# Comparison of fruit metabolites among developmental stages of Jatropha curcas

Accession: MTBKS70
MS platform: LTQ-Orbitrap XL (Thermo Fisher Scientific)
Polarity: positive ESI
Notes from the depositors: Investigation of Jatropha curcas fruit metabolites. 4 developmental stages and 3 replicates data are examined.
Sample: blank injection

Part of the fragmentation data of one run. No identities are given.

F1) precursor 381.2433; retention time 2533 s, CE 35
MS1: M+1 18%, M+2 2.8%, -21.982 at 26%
strong (>30%): 311.9167 363.2220
medium (5-30%): 312.9937 314.0811 364.2434

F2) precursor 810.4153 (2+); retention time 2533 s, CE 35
strong (>30%): 680.0975 736.3434 737.1201 1164.4583
medium (5-30%): 666.0518 681.0364 787.8312 801.8334 1065.4791 1165.5055

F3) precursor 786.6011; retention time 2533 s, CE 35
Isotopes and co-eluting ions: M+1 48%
strong (>30%): 502.4943 506.1697 524.3478 742.6127 768.6393
medium (5-30%): 447.0444 506.8137 571.8304 603.4238 714.4963

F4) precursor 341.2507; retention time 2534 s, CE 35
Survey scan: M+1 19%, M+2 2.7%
strong (>30%): 323.2253
medium (5-30%): 121.0768 247.2025 324.2368
weak (<5%): 217.0873

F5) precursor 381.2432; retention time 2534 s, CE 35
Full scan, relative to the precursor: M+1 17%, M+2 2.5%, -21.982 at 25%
strong (>30%): 311.9918 363.2727
medium (5-30%): 312.9456 313.9866 364.3147

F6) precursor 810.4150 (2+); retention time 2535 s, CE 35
strong (>30%): 680.0464 736.5676
medium (5-30%): 681.0703 722.5494 737.5518 787.7796 788.5540 801.7438 1164.4225 1165.5104

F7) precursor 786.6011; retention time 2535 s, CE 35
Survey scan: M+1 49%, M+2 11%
strong (>30%): 502.2938 506.5792 524.4174 603.4136
medium (5-30%): 450.3915 473.3386 520.3033 582.4737 767.5416 768.4640

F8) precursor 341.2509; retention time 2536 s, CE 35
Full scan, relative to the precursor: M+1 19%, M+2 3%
strong (>30%): 323.2361
medium (5-30%): 121.1360 135.0934 217.1458 324.2372
weak (<5%): 149.1042 231.1057

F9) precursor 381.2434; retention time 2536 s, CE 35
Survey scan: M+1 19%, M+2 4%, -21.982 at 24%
strong (>30%): 311.9175 363.1860
medium (5-30%): 312.9152 314.0350 364.2341

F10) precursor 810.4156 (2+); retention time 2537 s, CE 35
strong (>30%): 679.8602 736.5503
medium (5-30%): 666.0234 680.6345 737.4925 788.0792 801.7151 1164.4661 1165.5320 1221.4883

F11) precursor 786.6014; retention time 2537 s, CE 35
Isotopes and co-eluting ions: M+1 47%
strong (>30%): 502.4180 506.5912 524.3672
medium (5-30%): 443.2885 505.9646 603.4852 750.6812 758.5945 768.6284 777.1970

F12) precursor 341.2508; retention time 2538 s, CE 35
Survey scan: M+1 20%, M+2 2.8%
strong (>30%): 323.2690
medium (5-30%): 121.0574 135.1522 217.0895 324.3218
weak (<5%): 149.1846 231.1855

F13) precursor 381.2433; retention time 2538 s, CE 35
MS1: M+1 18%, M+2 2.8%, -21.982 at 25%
strong (>30%): 311.9503 363.2204
medium (5-30%): 312.9467 313.9724 364.2401

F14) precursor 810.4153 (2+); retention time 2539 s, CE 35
strong (>30%): 679.8058 680.4869 736.2863 737.0432
medium (5-30%): 722.9948 787.9006 788.5269 801.8527 1164.3966 1165.4897

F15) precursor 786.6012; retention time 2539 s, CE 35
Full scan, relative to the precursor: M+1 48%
strong (>30%): 502.3964 506.4052 524.3581
medium (5-30%): 507.3571 603.7683 665.6992 687.4484 740.7460 767.4894 768.3129

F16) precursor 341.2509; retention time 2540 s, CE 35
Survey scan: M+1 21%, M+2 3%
strong (>30%): 323.2683
medium (5-30%): 121.1547 135.1081 149.0740 217.1283 231.1556 247.1565 324.2854

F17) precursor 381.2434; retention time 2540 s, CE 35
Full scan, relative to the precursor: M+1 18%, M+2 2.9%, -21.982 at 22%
strong (>30%): 311.9825 363.2455
medium (5-30%): 312.9626 314.0287 364.2861

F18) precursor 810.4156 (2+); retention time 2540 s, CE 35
strong (>30%): 680.0654 736.5969
medium (5-30%): 666.0200 681.0784 737.5889 787.8338 788.6058 801.7480 1164.5762 1165.5209

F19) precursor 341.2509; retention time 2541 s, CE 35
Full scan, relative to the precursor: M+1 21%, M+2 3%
strong (>30%): 325.2031
medium (5-30%): 307.1906

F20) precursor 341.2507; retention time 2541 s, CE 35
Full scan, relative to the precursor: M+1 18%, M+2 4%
strong (>30%): 323.2394
medium (5-30%): 135.1153 217.1135 231.1296 247.2529 324.2375
weak (<5%): 245.2776

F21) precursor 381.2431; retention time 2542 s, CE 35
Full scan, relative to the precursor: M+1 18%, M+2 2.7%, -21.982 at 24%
strong (>30%): 311.9845 363.2655
medium (5-30%): 312.9911 314.0153 364.3625

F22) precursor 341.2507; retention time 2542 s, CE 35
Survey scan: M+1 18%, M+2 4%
strong (>30%): 325.2457
medium (5-30%): 307.2350 324.2454 326.2893

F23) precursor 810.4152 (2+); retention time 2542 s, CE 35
strong (>30%): 680.0338 736.6338 801.9177
medium (5-30%): 666.1895 722.3687 788.1129 1065.3899 1164.4648 1165.4545 1221.5306

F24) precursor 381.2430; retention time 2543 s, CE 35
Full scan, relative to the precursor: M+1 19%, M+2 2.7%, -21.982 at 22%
strong (>30%): 311.9540 363.2369
medium (5-30%): 312.9030 313.9557 364.2061

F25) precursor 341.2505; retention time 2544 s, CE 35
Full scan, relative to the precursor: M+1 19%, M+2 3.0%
strong (>30%): 323.2100
medium (5-30%): 121.1091 135.1061 217.1051 247.2156 324.2943
weak (<5%): 149.1484 231.1053

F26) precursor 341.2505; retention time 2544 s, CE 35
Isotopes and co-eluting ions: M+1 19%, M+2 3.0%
strong (>30%): 325.2811
medium (5-30%): 307.2711 326.2563

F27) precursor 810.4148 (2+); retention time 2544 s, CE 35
strong (>30%): 680.0641 736.2961 737.0237 801.7578
medium (5-30%): 666.0504 722.6577 788.5466 1164.4023 1165.5225 1221.5061

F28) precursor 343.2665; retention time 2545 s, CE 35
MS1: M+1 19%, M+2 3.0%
strong (>30%): 325.2733
medium (5-30%): 307.2996
weak (<5%): 326.2892

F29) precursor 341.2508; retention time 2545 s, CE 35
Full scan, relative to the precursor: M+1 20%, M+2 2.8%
strong (>30%): 323.1841
medium (5-30%): 121.0702 135.1198 149.1892 217.0695 231.1221 247.2691 324.2430

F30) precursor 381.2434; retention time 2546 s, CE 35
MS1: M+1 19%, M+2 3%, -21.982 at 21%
strong (>30%): 311.9886 363.2200
medium (5-30%): 311.3309 312.9595 314.0215 364.3518

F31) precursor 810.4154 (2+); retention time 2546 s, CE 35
strong (>30%): 666.1147 679.8159 680.4688 736.3917 737.0061 802.0958 1164.4646
medium (5-30%): 788.1424 1065.4921 1165.4929

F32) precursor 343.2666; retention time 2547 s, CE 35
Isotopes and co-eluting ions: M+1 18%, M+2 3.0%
strong (>30%): 325.2658
medium (5-30%): 307.2757 326.2208

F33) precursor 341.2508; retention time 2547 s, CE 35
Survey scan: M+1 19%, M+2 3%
strong (>30%): 323.2256
medium (5-30%): 121.0806 149.1000 217.0868 324.3071
weak (<5%): 231.1618 305.1847

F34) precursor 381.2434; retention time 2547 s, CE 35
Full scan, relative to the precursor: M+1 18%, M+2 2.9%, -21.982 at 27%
strong (>30%): 311.9256 363.2772
medium (5-30%): 312.9332 313.9602 362.6659 364.2264

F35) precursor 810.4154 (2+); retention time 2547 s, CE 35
strong (>30%): 680.0333 736.6277 801.8232
medium (5-30%): 665.8879 722.6281 787.8246 1065.4058 1164.4763 1165.4946 1221.5088

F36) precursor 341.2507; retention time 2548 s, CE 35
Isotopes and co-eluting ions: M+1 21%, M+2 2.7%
strong (>30%): 323.2507
medium (5-30%): 121.1472 135.1520 149.1549 217.0941 247.1780 324.3140
weak (<5%): 231.2474

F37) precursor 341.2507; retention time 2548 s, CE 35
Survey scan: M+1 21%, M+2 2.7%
strong (>30%): 325.2694
medium (5-30%): 307.2848 326.2600

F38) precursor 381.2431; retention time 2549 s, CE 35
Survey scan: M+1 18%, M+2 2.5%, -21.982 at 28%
strong (>30%): 311.9226 363.2513
medium (5-30%): 312.9431 313.9673 364.3199

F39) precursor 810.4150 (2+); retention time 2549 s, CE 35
strong (>30%): 680.0194 736.6339
medium (5-30%): 665.8405 722.6347 787.8659 801.8254 1065.4209 1164.4684 1165.4941 1221.5269

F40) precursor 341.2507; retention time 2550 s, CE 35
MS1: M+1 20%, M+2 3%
strong (>30%): 323.1946
medium (5-30%): 121.1335 135.0926 217.0815 247.2516 324.3000
weak (<5%): 231.1713

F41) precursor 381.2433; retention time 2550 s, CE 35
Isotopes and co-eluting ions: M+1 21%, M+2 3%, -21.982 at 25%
strong (>30%): 311.9692 363.2089
medium (5-30%): 313.0156 313.9918 364.2851

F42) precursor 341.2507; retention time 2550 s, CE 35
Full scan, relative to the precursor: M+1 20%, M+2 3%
strong (>30%): 324.4005 325.2803
medium (5-30%): 307.2949 326.1471

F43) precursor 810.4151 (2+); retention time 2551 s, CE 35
strong (>30%): 680.0534 736.3771 736.9993 802.0126 1164.4093
medium (5-30%): 665.8472 722.6059 788.0670 1165.4409 1221.5150

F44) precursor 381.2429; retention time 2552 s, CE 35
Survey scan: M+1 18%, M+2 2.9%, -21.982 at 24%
strong (>30%): 311.9382 363.2135
medium (5-30%): 312.9903 313.9793 364.3214

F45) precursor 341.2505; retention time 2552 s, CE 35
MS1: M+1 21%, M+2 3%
strong (>30%): 323.2038
medium (5-30%): 121.0652 135.0911 149.0630 217.0832 231.1605 247.2198 324.2606
weak (<5%): 245.1559 305.2718

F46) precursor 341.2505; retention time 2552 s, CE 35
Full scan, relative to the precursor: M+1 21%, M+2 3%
strong (>30%): 325.2212
medium (5-30%): 307.2450 326.3237
weak (<5%): 247.2223

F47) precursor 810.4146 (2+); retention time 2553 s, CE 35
strong (>30%): 679.7685 736.5675 801.9049
medium (5-30%): 665.8455 680.4814 722.5969 788.5882 1164.4769 1165.5319 1221.5083

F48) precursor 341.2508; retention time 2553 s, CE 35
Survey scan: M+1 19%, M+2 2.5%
strong (>30%): 323.2330
medium (5-30%): 121.0896 135.1575 217.0919 231.2090 247.1605 324.2537
weak (<5%): 245.2024

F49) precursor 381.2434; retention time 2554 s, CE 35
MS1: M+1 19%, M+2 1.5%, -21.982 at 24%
strong (>30%): 311.9774 363.2128
medium (5-30%): 312.9772 313.9972 364.2226

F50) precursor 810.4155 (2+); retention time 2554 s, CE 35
strong (>30%): 680.0394 736.5759
medium (5-30%): 666.0611 722.4992 737.5461 787.8314 801.8014 1065.3960 1164.4247 1165.5099

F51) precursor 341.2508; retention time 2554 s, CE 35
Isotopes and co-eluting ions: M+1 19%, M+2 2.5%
strong (>30%): 325.2466
medium (5-30%): 307.1656

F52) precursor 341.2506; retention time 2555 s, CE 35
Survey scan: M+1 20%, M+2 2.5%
strong (>30%): 323.2308
medium (5-30%): 121.1026 135.0894 217.1228 231.1358 247.2596 324.3249

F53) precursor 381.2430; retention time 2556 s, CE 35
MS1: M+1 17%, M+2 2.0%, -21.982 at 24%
strong (>30%): 311.9761 363.3033
medium (5-30%): 312.9689 313.9927 364.3076

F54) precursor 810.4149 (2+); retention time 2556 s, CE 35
strong (>30%): 680.1033 736.5906
medium (5-30%): 666.1479 681.0413 737.5853 787.8959 788.5689 801.7034 1164.4551 1165.5012

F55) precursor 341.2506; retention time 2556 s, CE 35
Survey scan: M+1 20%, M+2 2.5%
strong (>30%): 325.2445

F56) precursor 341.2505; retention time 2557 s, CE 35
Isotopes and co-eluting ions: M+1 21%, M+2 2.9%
strong (>30%): 323.2460
medium (5-30%): 121.1359 135.1375 231.1912 247.2920 324.2991
weak (<5%): 149.1040 217.1165

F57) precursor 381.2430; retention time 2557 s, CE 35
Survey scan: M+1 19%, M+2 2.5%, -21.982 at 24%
strong (>30%): 311.9233 363.2733
medium (5-30%): 312.9449 314.0620 364.3548

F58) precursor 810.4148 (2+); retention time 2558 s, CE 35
strong (>30%): 679.8206 680.5043 736.2675 737.1060 1164.4364
medium (5-30%): 666.0641 723.0662 788.6157 801.7396 1065.4536

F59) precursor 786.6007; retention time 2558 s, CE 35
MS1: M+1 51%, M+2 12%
strong (>30%): 502.3741 506.3434 520.3038 524.3256 672.8573
medium (5-30%): 371.1359 603.5806 611.3405 767.4755 768.0884

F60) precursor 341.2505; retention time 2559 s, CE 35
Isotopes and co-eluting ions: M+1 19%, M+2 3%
strong (>30%): 323.1967
medium (5-30%): 121.0844 135.1423 231.0729 247.2074 324.2494
weak (<5%): 217.1948 245.2356

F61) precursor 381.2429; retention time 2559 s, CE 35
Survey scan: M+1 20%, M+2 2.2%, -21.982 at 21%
strong (>30%): 311.9638 363.1937
medium (5-30%): 312.9380 314.0255 364.2722

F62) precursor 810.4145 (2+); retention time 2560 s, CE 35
strong (>30%): 679.8464 736.5441
medium (5-30%): 665.8885 680.5884 722.6354 737.5421 788.0197 801.8371 1164.4111 1165.4362

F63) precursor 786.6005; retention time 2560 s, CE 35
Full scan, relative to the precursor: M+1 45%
strong (>30%): 502.3495 524.2995
medium (5-30%): 243.0418 506.4657 574.5231 603.1833 644.1930 685.7896 752.7027 768.2645

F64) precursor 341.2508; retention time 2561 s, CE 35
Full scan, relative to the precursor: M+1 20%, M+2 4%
strong (>30%): 323.1948
medium (5-30%): 121.0560 135.1468 231.1297 247.1971 324.2200
weak (<5%): 149.1270 245.2365

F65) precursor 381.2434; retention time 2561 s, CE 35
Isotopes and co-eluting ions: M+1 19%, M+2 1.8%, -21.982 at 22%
strong (>30%): 311.9308 363.2175
medium (5-30%): 312.9805 314.0711 364.2853

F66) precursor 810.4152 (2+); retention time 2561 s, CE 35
strong (>30%): 680.0822 736.3556 737.0809 1164.4744
medium (5-30%): 681.0371 723.0827 788.0989 802.0928 1165.4785 1221.5801

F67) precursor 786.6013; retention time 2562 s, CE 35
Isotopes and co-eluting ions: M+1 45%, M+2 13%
strong (>30%): 502.4819 506.4504 524.3710
medium (5-30%): 520.3195 598.3083 603.5670 646.3932 657.6254 768.2325 778.3292

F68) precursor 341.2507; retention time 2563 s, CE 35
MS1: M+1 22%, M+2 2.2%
strong (>30%): 323.1998
medium (5-30%): 121.1613 135.1131 231.1139 247.2261 324.2236
weak (<5%): 149.1301 245.1241

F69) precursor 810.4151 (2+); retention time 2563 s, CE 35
strong (>30%): 680.1060 736.6135
medium (5-30%): 666.1332 681.1038 722.6304 737.5753 787.8896 801.7866 1164.4467 1165.5138

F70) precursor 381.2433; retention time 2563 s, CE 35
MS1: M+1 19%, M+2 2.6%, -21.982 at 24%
strong (>30%): 311.9454 363.2987
medium (5-30%): 312.9564 313.9603 364.2417

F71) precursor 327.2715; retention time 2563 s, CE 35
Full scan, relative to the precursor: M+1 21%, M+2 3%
strong (>30%): 309.2185
medium (5-30%): 249.2604
weak (<5%): 129.0378 143.0906 213.0981 227.1323

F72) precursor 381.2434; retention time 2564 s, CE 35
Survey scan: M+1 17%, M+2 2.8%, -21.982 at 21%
strong (>30%): 311.9571 363.2681
medium (5-30%): 312.9220 313.9740 364.3056

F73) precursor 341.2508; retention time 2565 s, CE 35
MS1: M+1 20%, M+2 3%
strong (>30%): 323.3683
medium (5-30%): 121.0779 135.1219 231.1703 245.2444 247.2763 322.7358 324.2994
weak (<5%): 299.2194 305.3048

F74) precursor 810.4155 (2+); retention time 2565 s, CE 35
strong (>30%): 680.5467 736.5474
medium (5-30%): 679.7643 722.6249 737.5917 788.0723 801.8253 1065.3745 1164.4896 1165.5166

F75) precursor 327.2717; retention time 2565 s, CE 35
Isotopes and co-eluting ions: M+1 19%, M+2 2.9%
strong (>30%): 309.2137
medium (5-30%): 213.1473 249.2328
weak (<5%): 227.1880

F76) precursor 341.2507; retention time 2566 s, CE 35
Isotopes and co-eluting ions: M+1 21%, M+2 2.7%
strong (>30%): 323.2453
medium (5-30%): 121.0941 135.0786 149.1184 231.1332 247.2365 324.2991
weak (<5%): 245.1626 305.2671

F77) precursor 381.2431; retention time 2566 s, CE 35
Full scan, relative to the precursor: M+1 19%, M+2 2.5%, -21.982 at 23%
strong (>30%): 311.9420 363.1808
medium (5-30%): 312.9879 314.0435 364.3010

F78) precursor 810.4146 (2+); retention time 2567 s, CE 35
strong (>30%): 680.5965 736.5425
medium (5-30%): 666.5264 679.7778 722.5859 737.4462 788.4799 802.1160 1164.4951 1165.4722

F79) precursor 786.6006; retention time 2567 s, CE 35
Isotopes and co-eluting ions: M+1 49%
strong (>30%): 502.3812 506.4465 524.3395 603.6689 767.5412 768.5119
medium (5-30%): 520.1753 588.9874 678.2729 686.0217

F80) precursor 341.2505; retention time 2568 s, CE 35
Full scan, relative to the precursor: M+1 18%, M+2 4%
strong (>30%): 323.2589
medium (5-30%): 121.1109 135.1371 231.0943 247.2408 324.2457

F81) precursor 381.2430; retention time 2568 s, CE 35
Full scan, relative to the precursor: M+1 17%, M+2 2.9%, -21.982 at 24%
strong (>30%): 311.9233 363.2091
medium (5-30%): 312.9496 314.0200 364.3679

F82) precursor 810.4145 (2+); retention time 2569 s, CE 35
strong (>30%): 680.4800 736.5800
medium (5-30%): 666.0540 679.8347 722.4053 737.5522 788.0936 801.7092 1164.4374 1165.4934

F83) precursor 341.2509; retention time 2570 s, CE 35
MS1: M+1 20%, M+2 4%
strong (>30%): 323.1899
medium (5-30%): 121.0903 135.0863 231.1341 247.2559 324.2292
weak (<5%): 149.0746 245.2346

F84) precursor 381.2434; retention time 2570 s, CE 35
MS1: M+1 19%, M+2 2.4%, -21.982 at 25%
strong (>30%): 311.9337 363.2057
medium (5-30%): 312.9679 314.0559 364.2606

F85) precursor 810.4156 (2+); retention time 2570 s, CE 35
strong (>30%): 736.5753
medium (5-30%): 666.5192 679.8370 680.4569 722.6187 737.4808 788.0540 801.7735 1164.5112 1165.4878

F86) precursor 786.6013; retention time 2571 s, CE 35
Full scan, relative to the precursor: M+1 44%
strong (>30%): 502.4186 506.3607 524.4802
medium (5-30%): 317.3072 450.2874 682.2044 728.1471 750.4129 767.8218 768.5637

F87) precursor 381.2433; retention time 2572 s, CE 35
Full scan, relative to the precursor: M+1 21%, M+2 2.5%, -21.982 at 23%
strong (>30%): 311.9551 363.2495
medium (5-30%): 312.9856 313.9830 364.3716

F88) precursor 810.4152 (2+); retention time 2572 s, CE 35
strong (>30%): 679.7978 680.5998 736.5876
medium (5-30%): 723.0926 737.4957 787.7596 788.5598 801.7564 1164.4343 1165.4872

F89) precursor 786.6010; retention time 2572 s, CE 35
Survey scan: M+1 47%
strong (>30%): 502.3325 506.2850 524.3641 767.6523
medium (5-30%): 267.0125 448.4716 520.0994 680.7190 688.4457 768.6116

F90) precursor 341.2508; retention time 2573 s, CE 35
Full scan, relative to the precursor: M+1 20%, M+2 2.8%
strong (>30%): 323.2858
medium (5-30%): 121.1028 135.0850 231.1667 324.3327
weak (<5%): 245.1964

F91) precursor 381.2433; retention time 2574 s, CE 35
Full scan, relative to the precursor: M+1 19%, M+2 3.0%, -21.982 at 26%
strong (>30%): 311.9425 363.2754
medium (5-30%): 313.0255 313.9305 364.3015

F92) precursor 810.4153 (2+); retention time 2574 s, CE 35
strong (>30%): 736.6051
medium (5-30%): 679.8080 680.6002 723.1505 737.5997 788.0740 801.7648 1164.5901 1165.5461 1221.5155

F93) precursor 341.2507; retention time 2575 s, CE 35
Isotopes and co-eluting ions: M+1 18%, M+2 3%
strong (>30%): 323.2559
medium (5-30%): 121.0693 135.1058 231.1160 247.2634 324.2869
weak (<5%): 245.1938 305.2063

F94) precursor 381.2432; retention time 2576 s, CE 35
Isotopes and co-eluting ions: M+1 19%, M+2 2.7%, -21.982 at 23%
strong (>30%): 311.9573 363.2048
medium (5-30%): 313.0548 314.0718 364.3423

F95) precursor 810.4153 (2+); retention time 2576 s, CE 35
strong (>30%): 679.8275 680.6544 736.3986 737.1036 1164.4048
medium (5-30%): 666.1259 722.5867 788.0573 802.0383 1165.5366

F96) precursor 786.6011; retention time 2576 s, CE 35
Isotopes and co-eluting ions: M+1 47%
strong (>30%): 502.3695 506.3517 524.4592
medium (5-30%): 520.4319 593.6893 711.5313 714.8556 749.7540 767.5698 768.3761

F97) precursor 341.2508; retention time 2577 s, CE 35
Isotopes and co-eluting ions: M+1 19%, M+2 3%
strong (>30%): 323.2051
medium (5-30%): 121.0673 135.0737 231.1125 247.2792 324.2393
weak (<5%): 109.1255 149.1568 245.1555

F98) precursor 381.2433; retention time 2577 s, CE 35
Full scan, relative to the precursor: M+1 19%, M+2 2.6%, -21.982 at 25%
strong (>30%): 311.9725 363.2716
medium (5-30%): 313.0179 314.0283 364.3585

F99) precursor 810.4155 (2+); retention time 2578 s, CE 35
strong (>30%): 680.0775 736.5917
medium (5-30%): 665.9210 681.0602 722.6176 737.5635 788.0659 801.7728 1164.3763 1165.4832

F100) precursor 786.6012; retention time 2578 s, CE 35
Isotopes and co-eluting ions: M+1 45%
strong (>30%): 502.3073 506.3455 524.3778
medium (5-30%): 473.3815 520.4296 525.7288 655.2327 663.3209 729.1219 769.8619
